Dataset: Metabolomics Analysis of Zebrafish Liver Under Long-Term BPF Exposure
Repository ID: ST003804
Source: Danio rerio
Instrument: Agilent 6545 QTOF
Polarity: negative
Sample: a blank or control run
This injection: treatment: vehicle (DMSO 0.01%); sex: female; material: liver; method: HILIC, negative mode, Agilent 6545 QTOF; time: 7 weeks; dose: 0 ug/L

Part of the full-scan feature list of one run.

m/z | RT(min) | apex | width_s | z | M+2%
229.0 | 5.91 | 3.7e2 | 8 | - | -
354.1 | 5.91 | 3.5e2 | 5 | - | -
173.0 | 5.91 | 2.5e2 | 7 | - | -
396.9 | 5.93 | 6.8e2 | 9 | - | -
345.0 | 5.93 | 6.7e2 | 9 | - | -
259.1 | 5.93 | 4.1e2 | 17 | - | -
217.0 | 5.93 | 3.2e2 | 6 | - | -
359.1 | 5.95 | 6.1e2 | 8 | - | -
335.9 | 5.95 | 4.9e2 | 7 | - | -
299.0 | 5.95 | 4.6e2 | 7 | - | -
111.0 | 5.95 | 4.3e2 | 18 | - | -
239.0 | 5.95 | 4.2e2 | 9 | - | -
350.1 | 5.95 | 3.6e2 | 5 | - | -
541.1 | 5.95 | 3.4e2 | 4 | - | -
292.9 | 5.96 | 6.0e2 | 10 | - | -
373.0 | 5.96 | 4.0e2 | 8 | - | -
276.1 | 6.00 | 5.6e2 | 10 | - | -
305.1 | 6.00 | 5.2e2 | 5 | - | -
273.1 | 6.01 | 4.8e2 | 14 | - | -
304.0 | 6.01 | 4.4e2 | 7 | - | -
383.1 | 6.03 | 6.1e2 | 7 | - | -
258.1 | 6.03 | 5.5e2 | 6 | - | -
370.0 | 6.03 | 3.4e2 | 6 | - | -
79.0 | 6.03 | 3.1e2 | 15 | - | -
105.9 | 6.05 | 3.0e2 | 16 | - | -
266.1 | 6.06 | 3.5e2 | 4 | - | -
392.2 | 6.06 | 3.5e2 | 4 | - | -
261.1 | 6.08 | 6.5e2 | 6 | - | -
112.1 | 6.08 | 3.2e2 | 6 | - | -
333.0 | 6.08 | 2.9e2 | 5 | - | -
347.0 | 6.10 | 4.5e2 | 7 | - | -
160.1 | 6.11 | 6.6e2 | 6 | - | -
269.0 | 6.11 | 4.5e2 | 7 | - | -
365.0 | 6.11 | 2.7e2 | 7 | - | -
128.0 | 6.13 | 6.9e2 | 7 | - | -
290.0 | 6.13 | 6.3e2 | 7 | - | -
331.0 | 6.13 | 4.8e2 | 4 | - | -
292.1 | 6.13 | 3.1e2 | 5 | - | -
294.1 | 6.16 | 6.6e2 | 6 | - | -
357.0 | 6.16 | 5.9e2 | 9 | - | -
